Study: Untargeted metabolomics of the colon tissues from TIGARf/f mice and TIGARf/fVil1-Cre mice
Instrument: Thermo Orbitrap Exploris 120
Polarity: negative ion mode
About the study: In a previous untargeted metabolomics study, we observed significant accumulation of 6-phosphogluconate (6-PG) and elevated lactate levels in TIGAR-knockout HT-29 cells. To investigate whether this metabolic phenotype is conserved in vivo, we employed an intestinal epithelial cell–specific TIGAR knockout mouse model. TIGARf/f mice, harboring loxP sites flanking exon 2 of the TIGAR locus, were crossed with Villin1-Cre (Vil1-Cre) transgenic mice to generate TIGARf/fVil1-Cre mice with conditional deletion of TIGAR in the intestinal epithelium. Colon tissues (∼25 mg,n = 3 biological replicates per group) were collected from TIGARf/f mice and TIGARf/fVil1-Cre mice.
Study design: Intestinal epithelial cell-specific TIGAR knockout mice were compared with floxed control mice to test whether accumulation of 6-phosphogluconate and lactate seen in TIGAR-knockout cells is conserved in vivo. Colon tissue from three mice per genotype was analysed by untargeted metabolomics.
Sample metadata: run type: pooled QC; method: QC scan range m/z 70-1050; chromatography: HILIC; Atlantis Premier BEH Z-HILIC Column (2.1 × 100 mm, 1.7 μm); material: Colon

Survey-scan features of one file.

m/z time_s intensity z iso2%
146.9583 130 3.0e4 - -
246.0747 130 9.4e4 - -
249.0492 130 5.9e4 - -
410.0804 130 2.4e4 - -
103.0401 131 6.5e4 - -
190.0510 131 2.8e4 - -
115.0401 132 3.9e4 - -
201.9501 132 3.6e4 - -
447.9588 133 4.2e4 - -
124.0074 134 2.8e4 - -
424.9869 134 2.5e4 - -
174.0020 135 2.3e4 - -
96.0203 136 5.6e4 - -
276.9429 136 3.4e4 - -
331.9589 136 2.5e4 - -
522.9520 136 2.3e4 - -
93.0206 136 2.1e5 - -
119.0170 136 1.1e5 - -
243.1601 136 6.2e4 - -
358.9454 136 3.7e4 - -
76.9700 136 3.0e4 - -
157.9707 136 2.8e4 - -
142.9986 136 2.4e4 - -
378.9547 136 2.3e4 - -
243.0622 137 6.4e4 - -
153.0305 137 3.0e4 - -
258.9315 137 2.7e4 - -
328.0398 137 2.4e4 - -
413.9615 137 2.3e4 - -
255.1025 137 2.2e4 - -
272.0992 137 4.2e4 - -
343.0365 137 2.8e4 - -
540.1026 137 2.3e4 - -
212.0904 138 2.0e5 1 -
215.0649 138 9.6e4 - -
163.0611 138 6.7e4 - -
376.0962 138 5.8e4 - -
223.0823 138 3.5e4 - -
458.0992 138 3.4e4 - -
287.9940 138 3.1e4 - -
